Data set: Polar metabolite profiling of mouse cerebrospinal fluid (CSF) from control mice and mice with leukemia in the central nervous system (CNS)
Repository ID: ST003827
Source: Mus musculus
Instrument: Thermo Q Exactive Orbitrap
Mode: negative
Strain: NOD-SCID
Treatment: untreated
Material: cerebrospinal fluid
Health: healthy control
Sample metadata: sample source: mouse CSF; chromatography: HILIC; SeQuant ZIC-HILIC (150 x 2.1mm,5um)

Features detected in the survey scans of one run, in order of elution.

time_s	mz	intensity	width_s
1053	905.695	5.0e5	16
1053	774.731	4.5e5	16
1054	673.770	1.5e6	16
1054	280.948	5.1e5	6
1055	375.870	4.3e6	17
1055	946.670	1.6e6	19
1055	779.734	1.1e6	13
1055	260.952	1.0e6	21
1055	461.838	9.2e5	16
1055	832.716	8.9e5	13
1055	885.698	7.3e5	16
1055	156.955	5.9e5	10
1055	302.891	5.3e5	14
1055	376.371	4.3e5	13
1055	496.828	4.0e5	13
1056	534.815	3.9e5	14
1056	734.738	1.9e6	17
1056	620.786	1.7e6	14
1056	938.680	5.1e5	6
1056	575.790	4.5e5	16
1058	840.705	3.0e6	17
1058	138.942	2.5e6	11
1058	342.884	1.1e6	17
1058	162.967	9.0e5	13
1058	417.846	7.4e5	19
1058	82.975	5.9e5	8
1058	351.874	5.4e5	19
1058	842.706	4.6e5	10
1058	701.752	4.1e5	16
1059	564.798	4.4e5	14
1059	356.375	4.3e5	16
1060	628.773	4.5e6	17
1060	668.765	1.0e6	17
1060	227.966	8.6e5	16
1060	409.856	6.6e5	16
1060	880.696	5.9e5	11
1060	524.805	5.2e5	19
1060	681.757	4.7e5	15
1060	924.685	4.1e5	14
1060	841.707	4.1e5	11
1061	648.769	4.9e5	14
1061	562.800	3.8e6	19
1061	284.898	1.6e6	22
1061	363.860	1.1e6	16
1061	500.825	9.9e5	17
1061	644.747	8.8e5	18
1061	162.953	8.3e5	13
1061	856.679	6.9e5	18
1061	409.357	6.1e5	19
1061	376.869	5.8e5	12
1061	457.839	5.3e5	16
1063	226.018	3.9e6	110
1063	129.019	1.6e6	6
1063	288.896	8.0e5	17
1063	383.857	7.9e5	14
1063	418.841	7.4e5	20
1063	180.932	6.0e5	26
1063	629.776	4.7e5	14
1063	750.714	4.6e5	19
1063	754.736	4.2e5	11
1064	245.909	4.4e5	20
1064	538.780	1.2e6	18
1064	206.912	1.0e6	26
1064	325.957	4.8e5	24
1065	312.875	1.1e6	18
1066	182.931	3.9e6	27
1066	138.942	3.8e6	8
1066	432.817	2.0e6	19
1066	472.809	1.4e6	19
1066	246.904	1.4e6	21
1066	438.930	1.2e6	23
1066	578.774	8.2e5	16
1066	352.869	6.8e5	19
1066	432.922	6.0e5	20
1066	454.904	5.3e5	18
1066	127.004	4.9e5	13
1067	105.020	4.7e6	6
1067	200.942	5.6e5	27
1067	161.958	4.0e5	22
1069	257.982	4.3e5	4
1069	139.976	2.1e6	31
1069	326.852	1.9e6	20
1069	366.845	1.9e6	19
1069	260.880	1.7e6	21
1069	160.950	1.1e6	35
1072	220.887	1.6e6	19
1072	135.057	7.2e5	192
1072	72.970	6.4e5	26
1074	116.960	3.3e6	32
1076	95.986	1.5e6	31
1076	145.014	9.0e5	8
1082	127.999	4.3e5	90
1084	145.014	1.2e6	13
1087	129.019	1.8e6	11
1087	111.009	5.5e5	57
1092	89.024	2.9e6	54
1092	99.009	9.4e5	126
1093	145.014	1.2e6	15
1093	127.004	6.1e5	11
1095	129.019	1.7e6	52
